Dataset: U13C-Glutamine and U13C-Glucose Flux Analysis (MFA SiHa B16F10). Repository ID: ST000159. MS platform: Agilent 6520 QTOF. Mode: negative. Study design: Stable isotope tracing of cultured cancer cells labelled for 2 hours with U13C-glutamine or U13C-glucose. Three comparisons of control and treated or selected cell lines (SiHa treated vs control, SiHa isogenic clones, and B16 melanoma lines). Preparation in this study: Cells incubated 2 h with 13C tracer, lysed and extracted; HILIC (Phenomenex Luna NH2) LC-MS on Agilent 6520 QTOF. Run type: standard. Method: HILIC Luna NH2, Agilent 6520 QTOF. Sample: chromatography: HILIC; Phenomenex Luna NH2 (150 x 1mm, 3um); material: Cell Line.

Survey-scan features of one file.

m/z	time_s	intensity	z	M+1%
904.860	362	6.5e3	1	23
372.108	371	3.3e3	-	-
461.430	371	2.8e3	-	-
61.990	374	4.9e3	-	-
128.011	377	3.7e3	-	-
213.883	381	4.5e3	-	-
193.054	410	3.2e3	-	-
207.069	421	3.0e3	1	19
248.972	473	2.7e3	-	-
232.925	485	2.8e3	-	-
738.946	518	1.7e4	1	19
631.964	519	7.2e3	-	-
368.971	520	7.5e3	-	-
674.950	521	1.1e4	1	16
346.976	522	9.1e3	-	-
630.960	523	4.7e4	-	-
174.955	527	3.1e3	-	-
967.004	571	1.6e4	-	-
805.986	571	6.3e3	-	-
325.025	587	2.9e3	1	20
271.086	591	5.5e3	-	-
208.935	593	2.7e3	-	-
247.042	602	4.7e3	-	-
207.070	612	3.1e3	-	-
955.977	619	4.9e3	-	-
137.987	624	4.1e3	-	-
377.272	630	2.7e3	-	-
257.073	633	5.0e3	-	-
471.297	639	3.5e3	-	-
193.054	652	3.6e3	-	-
968.008	652	2.9e3	-	-
292.892	654	2.8e3	-	-
257.075	655	4.7e3	-	-
232.924	667	7.7e3	-	-
174.955	683	2.7e3	-	-
370.970	683	2.5e3	-	-
805.988	687	6.1e3	-	-
624.955	690	1.0e4	-	-
343.972	690	5.3e3	-	-
580.965	692	3.0e4	1	13
688.951	693	1.0e4	1	15
321.977	693	5.0e3	-	-
955.975	711	5.0e3	-	-
325.023	722	4.7e3	1	21
805.987	723	5.9e3	-	-
249.039	723	3.1e3	-	-
193.054	725	3.4e3	1	13
325.023	730	4.7e3	-	-
274.055	731	2.6e3	-	-
61.990	750	3.2e3	-	-
193.056	751	2.8e3	-	-
325.020	755	2.9e3	-	-
955.984	763	3.8e3	-	-
292.895	764	3.4e3	-	-
271.090	766	4.3e3	-	-
249.039	790	2.6e3	-	-
193.055	792	3.5e3	-	-
325.023	793	5.0e3	1	18
249.040	800	2.7e3	-	-
207.069	827	2.9e3	-	-
364.890	864	4.1e3	-	-
370.869	883	4.2e3	-	-
966.000	885	1.3e5	1	20
805.985	885	2.0e4	1	18
119.036	885	9.4e3	-	-
980.015	885	7.4e3	1	25
352.858	903	2.9e3	-	-
258.923	923	2.7e3	-	-
233.925	926	4.8e3	-	-
325.025	928	3.2e3	-	-
234.923	929	3.9e3	-	-
474.843	931	3.6e3	-	-
310.903	933	6.1e3	-	-
207.070	934	2.9e3	-	-
288.910	937	5.1e3	-	-
292.892	940	1.2e4	-	-
271.089	940	3.9e3	-	-
335.903	941	2.8e3	-	-
336.899	942	1.0e4	-	-
396.866	944	6.3e3	-	-
207.071	947	2.9e3	-	-
172.959	948	1.7e4	-	-
257.073	948	4.4e3	-	-
337.900	948	2.6e3	-	-
293.892	950	2.8e3	-	-
232.925	951	2.9e4	-	-
286.913	951	1.2e4	-	-
154.948	951	7.4e3	-	-
210.933	951	4.4e3	-	-
258.923	951	3.1e3	-	-
208.935	958	1.1e4	-	-
163.839	969	6.2e3	-	-
161.843	970	1.7e4	-	-
159.846	971	1.7e4	-	-
297.824	974	3.0e3	-	-
221.843	977	2.9e3	-	-
255.823	980	5.7e3	1	10
219.846	980	3.9e3	-	-
325.032	986	4.9e3	-	-
274.053	989	5.6e3	-	-
304.063	990	3.2e3	-	-
441.136	991	2.5e3	-	-
345.091	995	6.6e3	-	-
389.120	995	2.8e3	-	-
288.069	996	3.2e3	-	-
248.045	997	3.6e3	-	-
261.058	1001	5.0e3	-	-
304.065	1001	3.3e3	-	-
312.909	1002	2.7e3	-	-
247.042	1003	2.7e4	-	-
258.922	1003	8.3e3	-	-
199.806	1003	3.1e3	-	-
347.092	1003	2.9e3	-	-
197.809	1004	6.9e3	-	-
195.812	1004	5.6e3	-	-
164.837	1004	3.0e3	-	-
160.843	1005	1.1e4	-	-
249.040	1005	9.9e3	-	-
162.840	1005	8.6e3	-	-
296.081	1005	2.6e3	-	-
332.918	1005	2.6e3	1	20
330.920	1006	4.9e3	-	-
219.846	1018	3.7e3	-	-
162.841	1021	5.9e3	-	-
195.037	1022	5.3e3	-	-
219.848	1023	3.7e3	1	14
325.029	1027	2.7e3	-	-
540.056	1028	4.5e3	-	-
297.824	1028	2.8e3	1	16
207.070	1037	2.8e3	1	13
210.934	1039	4.5e3	-	-
292.895	1041	3.9e3	-	-
165.042	1041	2.9e3	-	-
172.959	1042	1.3e4	-	-
336.902	1042	4.2e3	-	-
232.926	1043	1.2e4	-	-
286.914	1043	6.3e3	1	20
336.898	1043	5.0e3	1	29
195.040	1044	5.3e3	-	-
263.007	1046	1.6e4	1	16
154.949	1046	5.5e3	-	-
401.079	1048	6.2e3	-	-
390.832	1049	6.6e3	-	-
428.939	1049	6.3e3	1	18
388.830	1049	5.0e3	-	-
426.939	1049	4.4e3	-	-
425.939	1049	4.3e3	-	-
387.834	1049	3.7e3	-	-
389.832	1049	3.7e3	-	-
422.941	1049	3.6e3	1	21
427.940	1049	3.4e3	-	-
384.836	1049	3.4e3	-	-
386.833	1049	3.0e3	-	-
442.954	1049	3.0e3	1	28
439.957	1049	2.6e3	-	-
440.955	1049	2.6e3	-	-
312.858	1050	1.0e4	-	-
309.855	1050	5.8e3	-	-
306.858	1050	5.2e3	-	-
308.857	1050	4.1e3	-	-
311.859	1050	3.8e3	-	-
396.808	1050	2.9e3	-	-
240.872	1051	1.6e4	-	-
234.916	1051	6.3e3	1	19
414.784	1051	3.5e3	1	32
412.783	1051	2.6e3	-	-
176.950	1052	6.5e3	1	14
336.813	1052	3.4e3	-	-
398.804	1052	3.3e3	-	-
290.904	1052	3.3e3	-	-
256.848	1052	3.0e3	-	-
368.877	1052	2.9e3	-	-
334.813	1052	2.9e3	-	-
333.811	1052	2.5e3	-	-
236.916	1053	1.9e4	-	-
112.939	1053	1.6e4	-	-
472.798	1054	4.1e3	1	36
495.753	1054	2.9e3	-	-
480.774	1054	2.7e3	-	-
493.752	1054	2.7e3	-	-
496.753	1055	5.1e3	1	36
370.871	1055	4.2e3	-	-
494.757	1055	3.8e3	-	-
294.891	1055	3.2e3	-	-
478.774	1055	2.7e3	-	-
470.802	1055	2.7e3	-	-
134.896	1056	7.2e3	1	13
238.911	1057	3.5e4	-	-
239.909	1057	6.6e3	-	-
374.860	1057	3.3e3	1	27
181.012	1057	2.7e3	-	-
178.947	1058	9.6e3	-	-
165.021	1058	8.3e3	1	13
316.888	1058	7.3e3	-	-
121.032	1058	6.7e3	-	-
436.824	1058	3.3e3	-	-
248.975	1059	1.0e4	-	-
316.884	1059	7.4e3	-	-
296.884	1059	5.7e3	1	22
438.820	1059	5.2e3	1	32
156.938	1059	3.2e3	-	-
356.858	1059	3.1e3	-	-
379.840	1059	3.0e3	-	-
378.852	1060	1.3e4	-	-
376.857	1060	8.8e3	1	31
358.849	1060	4.0e3	1	25
278.875	1060	2.6e3	-	-
240.904	1061	2.7e4	-	-
318.882	1061	1.4e4	1	24
298.880	1061	1.1e4	-	-
122.972	1061	4.7e3	-	-
158.936	1061	4.4e3	-	-
518.794	1061	3.5e3	1	32
380.846	1062	1.0e4	-	-
440.813	1062	6.5e3	1	32
300.875	1063	1.2e4	-	-
382.840	1063	7.7e3	-	-
180.943	1063	5.0e3	-	-
522.775	1063	2.5e3	-	-
283.267	1065	2.7e3	-	-
162.895	1067	2.9e4	-	-
158.895	1067	1.3e4	-	-
442.721	1067	3.1e3	-	-
163.891	1067	2.6e3	-	-
516.959	1068	5.0e3	-	-
444.720	1068	4.0e3	-	-
244.860	1068	4.0e3	-	-
416.966	1068	3.8e3	-	-
784.150	1068	3.5e3	1	42
160.895	1069	1.9e4	-	-
164.896	1069	1.5e4	-	-
629.060	1069	5.9e3	-	-
222.861	1069	3.0e3	-	-
159.896	1070	1.7e4	-	-
161.896	1070	1.3e4	-	-
318.833	1070	8.3e3	-	-
314.843	1070	6.8e3	-	-
173.084	1070	3.9e3	-	-
241.864	1070	3.5e3	-	-
300.977	1070	2.7e3	-	-
168.992	1070	2.6e3	-	-
438.969	1071	1.0e5	1	11
538.962	1071	6.8e4	1	13
588.958	1071	6.1e4	1	12
156.897	1071	1.7e4	-	-
470.975	1071	1.2e4	-	-
187.100	1071	6.8e3	-	-
381.164	1071	5.8e3	-	-
329.201	1071	5.1e3	1	30
285.210	1071	4.9e3	-	-
570.968	1071	4.7e3	-	-
133.016	1071	4.1e3	-	-
131.034	1071	3.6e3	-	-
524.960	1071	3.3e3	-	-
147.033	1071	3.2e3	-	-
386.036	1071	2.9e3	-	-
550.962	1071	2.9e3	-	-
670.961	1071	2.6e3	-	-
382.768	1071	2.5e3	-	-
488.965	1072	1.0e5	1	11
638.955	1072	5.0e4	1	15
330.983	1072	3.3e4	1	9
380.979	1072	3.2e4	1	10
130.996	1072	1.5e4	-	-
320.831	1072	1.2e4	-	-
420.978	1072	1.1e4	-	-
370.980	1072	7.3e3	-	-
366.970	1072	4.3e3	-	-
117.022	1072	3.7e3	-	-
574.959	1072	3.5e3	-	-
357.228	1072	3.4e3	-	-
208.988	1072	2.7e3	-	-
325.172	1072	2.6e3	-	-
302.829	1072	2.6e3	-	-
388.972	1073	7.1e4	1	10
314.030	1073	3.1e4	2	40
430.976	1073	2.0e4	1	12
280.986	1073	1.7e4	1	8
188.985	1073	1.5e4	-	-
480.973	1073	1.5e4	1	15
530.969	1073	1.2e4	-	-
320.834	1073	1.1e4	-	-
450.968	1073	7.8e3	1	16
317.833	1073	6.7e3	-	-
315.029	1073	6.6e3	2	26
520.970	1073	6.4e3	-	-
342.983	1073	5.8e3	-	-
242.989	1073	4.6e3	-	-
145.054	1073	4.5e3	-	-
620.963	1073	3.3e3	-	-
220.990	1073	3.1e3	-	-
299.225	1073	3.1e3	-	-
316.972	1073	3.0e3	-	-
270.988	1073	2.7e3	-	-
238.981	1074	3.2e4	-	-
431.232	1074	2.3e4	1	25
351.188	1074	1.6e4	-	-
239.873	1074	1.0e4	-	-
375.187	1074	9.3e3	1	23
292.986	1074	6.1e3	-	-
417.216	1074	5.1e3	-	-
192.993	1074	4.0e3	-	-
367.162	1074	3.9e3	-	-
524.963	1074	3.8e3	-	-
500.966	1074	3.5e3	-	-
474.967	1074	3.3e3	-	-
392.979	1074	3.3e3	-	-
271.098	1074	3.2e3	-	-
271.194	1074	3.1e3	-	-
339.979	1074	3.0e3	-	-
194.992	1074	2.7e3	-	-
343.215	1075	2.0e4	1	23
315.184	1075	6.6e3	-	-
337.172	1075	5.7e3	1	20
248.084	1075	4.8e3	2	30
497.173	1075	3.6e3	1	42
323.156	1075	3.5e3	1	33
242.873	1076	1.0e4	-	-
332.177	1076	3.4e3	-	-
486.942	1076	2.6e3	-	-
338.975	1077	3.0e4	-	-
288.978	1077	2.4e4	-	-
400.972	1077	9.3e3	-	-
236.876	1077	9.3e3	-	-
230.990	1077	8.1e3	-	-
424.968	1077	3.3e3	-	-
352.191	1077	3.3e3	-	-
237.875	1078	1.4e4	-	-
180.994	1078	6.5e3	-	-
395.193	1078	3.9e3	-	-
240.875	1079	2.3e4	-	-
238.875	1079	1.6e4	-	-
234.876	1079	1.2e4	-	-
350.974	1079	7.3e3	-	-
320.983	1079	4.7e3	-	-
393.198	1079	2.6e3	-	-
665.357	1080	4.3e3	-	-
248.978	1080	3.8e3	-	-
536.939	1080	2.7e3	-	-
502.918	1080	2.6e3	-	-
466.963	1081	7.1e3	1	16
222.864	1082	2.5e3	-	-
414.787	1084	2.9e3	-	-
398.808	1085	3.3e3	-	-
310.863	1086	4.4e3	-	-
309.860	1088	4.6e3	-	-
318.853	1088	4.4e3	-	-
315.033	1088	4.4e3	-	-
392.834	1089	4.1e3	1	21
306.863	1089	3.6e3	-	-
386.838	1089	3.3e3	-	-
425.946	1089	2.8e3	-	-
312.863	1090	8.5e3	-	-
362.057	1090	6.7e3	-	-
388.837	1090	5.5e3	-	-
314.859	1090	4.5e3	-	-
310.859	1090	4.4e3	-	-
311.862	1090	3.1e3	-	-
442.964	1090	2.5e3	-	-
387.838	1091	4.8e3	-	-
389.839	1091	4.1e3	-	-
315.856	1091	2.5e3	-	-
390.839	1092	7.7e3	1	21
234.919	1092	5.6e3	-	-
428.944	1092	4.4e3	-	-
318.856	1093	3.9e3	1	23
272.891	1093	3.6e3	-	-
316.855	1093	3.4e3	-	-
426.944	1093	3.3e3	-	-
384.841	1094	4.0e3	-	-
240.875	1097	1.4e4	-	-
194.912	1100	1.2e4	-	-
205.044	1101	2.6e3	-	-
253.030	1102	3.2e3	-	-
155.953	1103	4.1e3	-	-
271.103	1103	3.8e3	-	-
189.048	1103	3.4e3	-	-
203.062	1104	4.0e3	-	-
436.975	1105	4.9e3	1	26
294.894	1106	2.7e3	-	-
275.026	1107	3.4e3	-	-
210.995	1110	3.1e3	-	-
337.905	1114	3.3e3	-	-
413.893	1116	3.9e3	-	-
410.892	1116	3.6e3	-	-
132.037	1116	3.0e3	-	-
196.999	1116	2.7e3	-	-
177.047	1116	2.6e3	-	-
492.871	1117	3.1e3	-	-
414.892	1118	8.7e3	1	18
412.891	1118	5.3e3	-	-
408.893	1118	5.2e3	-	-
318.904	1118	4.7e3	-	-
316.906	1119	3.4e3	-	-
315.906	1119	2.8e3	-	-
147.035	1119	2.7e3	-	-
502.934	1119	2.6e3	1	41
117.025	1120	7.7e3	-	-
411.893	1120	5.2e3	-	-
129.026	1121	4.6e3	-	-
